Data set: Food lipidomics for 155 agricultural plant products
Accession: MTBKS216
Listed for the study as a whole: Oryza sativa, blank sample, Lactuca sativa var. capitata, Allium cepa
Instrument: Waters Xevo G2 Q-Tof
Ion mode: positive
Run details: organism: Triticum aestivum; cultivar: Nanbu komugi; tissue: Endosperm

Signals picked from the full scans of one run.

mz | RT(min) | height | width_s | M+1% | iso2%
976.934 | 11.03 | 9.5e2 | 5 | - | -
237.166 | 11.03 | 7.4e2 | 4 | - | -
309.231 | 11.03 | 6.2e2 | 3 | - | -
195.122 | 11.03 | 6.2e2 | 2 | - | -
183.141 | 11.03 | 6.2e2 | 3 | - | -
444.404 | 11.04 | 7.1e2 | 7 | - | -
227.128 | 11.04 | 1.2e3 | 24 | - | -
519.289 | 11.04 | 9.8e2 | 1 | - | -
1015.919 | 11.04 | 8.0e2 | 3 | - | -
371.317 | 11.05 | 9.9e2 | 5 | - | -
444.398 | 11.05 | 9.7e2 | 2 | - | -
195.126 | 11.06 | 7.9e2 | 8 | - | -
874.778 | 11.06 | 6.3e2 | 2 | - | -
1000.935 | 11.06 | 1.4e3 | 3 | - | -
936.879 | 11.06 | 6.8e2 | 2 | - | -
229.149 | 11.06 | 6.6e2 | 3 | - | -
201.114 | 11.06 | 6.5e2 | 1 | - | -
167.037 | 11.07 | 6.1e2 | 3 | - | -
420.315 | 11.08 | 1.5e3 | 4 | - | -
213.114 | 11.08 | 6.7e2 | 2 | - | -
171.104 | 11.08 | 6.3e2 | 10 | - | -
1012.904 | 11.08 | 1.8e3 | 2 | - | -
399.346 | 11.08 | 1.3e3 | 3 | - | -
115.078 | 11.08 | 7.0e2 | 3 | - | -
371.311 | 11.08 | 6.0e2 | 2 | - | -
139.047 | 11.08 | 6.0e2 | 7 | - | -
1001.927 | 11.09 | 1.6e3 | 6 | - | -
977.914 | 11.09 | 7.6e2 | 4 | - | -
384.343 | 11.09 | 6.1e2 | 2 | - | -
169.088 | 11.09 | 1.3e3 | 6 | - | -
183.100 | 11.09 | 8.4e2 | 3 | - | -
171.152 | 11.10 | 9.6e2 | 4 | - | -
309.225 | 11.10 | 8.8e2 | 4 | - | -
235.133 | 11.10 | 6.6e2 | 2 | - | -
229.142 | 11.11 | 7.5e2 | 2 | - | -
205.089 | 11.11 | 7.1e2 | 3 | - | -
874.777 | 11.11 | 6.4e2 | 2 | 52 | -
190.959 | 11.12 | 1.7e3 | 12 | - | -
1127.085 | 11.12 | 6.6e2 | 3 | - | -
478.374 | 11.12 | 6.1e2 | 2 | - | -
171.149 | 11.12 | 1.3e3 | 2 | - | -
449.339 | 11.12 | 9.0e2 | 7 | - | -
255.158 | 11.12 | 7.0e2 | 3 | - | -
989.937 | 11.12 | 6.2e2 | 2 | - | -
251.185 | 11.13 | 1.8e3 | 4 | - | -
169.081 | 11.13 | 8.5e2 | 2 | - | -
796.727 | 11.13 | 7.3e2 | 2 | - | -
183.105 | 11.14 | 1.0e3 | 3 | - | -
309.236 | 11.14 | 9.2e2 | 2 | - | -
211.137 | 11.14 | 8.7e2 | 3 | - | -
293.203 | 11.14 | 6.3e2 | 2 | - | -
1128.063 | 11.15 | 1.6e3 | 5 | - | -
293.182 | 11.15 | 9.2e2 | 2 | - | -
413.266 | 11.15 | 6.8e2 | 4 | - | -
900.806 | 11.15 | 6.8e2 | 2 | - | -
227.128 | 11.15 | 9.7e2 | 3 | - | -
1128.038 | 11.15 | 6.2e2 | 3 | - | -
293.171 | 11.15 | 9.5e2 | 2 | - | -
371.310 | 11.15 | 9.3e2 | 2 | - | -
1129.048 | 11.15 | 8.7e2 | 2 | - | -
964.907 | 11.17 | 8.2e2 | 3 | - | -
123.081 | 11.17 | 6.5e2 | 3 | - | -
1127.058 | 11.17 | 1.7e3 | 7 | - | -
346.272 | 11.17 | 6.9e2 | 1 | - | -
338.342 | 11.17 | 7.8e2 | 3 | - | -
1003.920 | 11.17 | 6.9e2 | 4 | - | -
209.155 | 11.17 | 6.1e2 | 2 | - | -
193.142 | 11.19 | 1.3e3 | 2 | - | -
251.188 | 11.20 | 1.7e3 | 3 | 27 | -
990.927 | 11.20 | 1.4e3 | 2 | - | -
155.106 | 11.20 | 9.6e2 | 4 | - | -
1128.044 | 11.20 | 1.1e3 | 1 | - | -
229.144 | 11.20 | 8.0e2 | 2 | - | -
428.385 | 11.20 | 7.9e2 | 7 | - | -
898.771 | 11.21 | 7.7e2 | 1 | - | -
413.270 | 11.21 | 7.6e2 | 3 | - | -
169.087 | 11.22 | 1.1e3 | 11 | - | -
444.411 | 11.23 | 1.0e3 | 5 | - | -
185.118 | 11.23 | 7.0e2 | 2 | - | -
155.109 | 11.23 | 6.5e2 | 9 | - | -
139.045 | 11.23 | 9.9e2 | 3 | - | -
1026.940 | 11.23 | 7.9e2 | 2 | - | -
149.022 | 11.24 | 1.8e3 | 2 | - | -
371.316 | 11.24 | 1.1e3 | 2 | - | -
123.934 | 11.24 | 6.5e2 | 1 | - | -
199.169 | 11.24 | 6.1e2 | 3 | - | -
188.959 | 11.24 | 1.7e3 | 18 | - | -
420.319 | 11.24 | 1.6e3 | 8 | - | -
157.087 | 11.24 | 1.1e3 | 3 | - | -
293.177 | 11.25 | 6.8e2 | 4 | - | -
195.097 | 11.27 | 9.3e2 | 3 | - | -
253.144 | 11.27 | 1.0e3 | 2 | - | -
1026.937 | 11.27 | 1.1e3 | 4 | - | -
993.891 | 11.27 | 9.7e2 | 3 | - | -
207.160 | 11.27 | 7.9e2 | 8 | - | -
117.093 | 11.27 | 7.8e2 | 5 | - | -
205.089 | 11.28 | 9.2e2 | 3 | - | -
421.321 | 11.28 | 5.9e2 | 2 | - | -
413.266 | 11.28 | 1.2e3 | 7 | - | -
449.340 | 11.29 | 9.1e2 | 4 | - | -
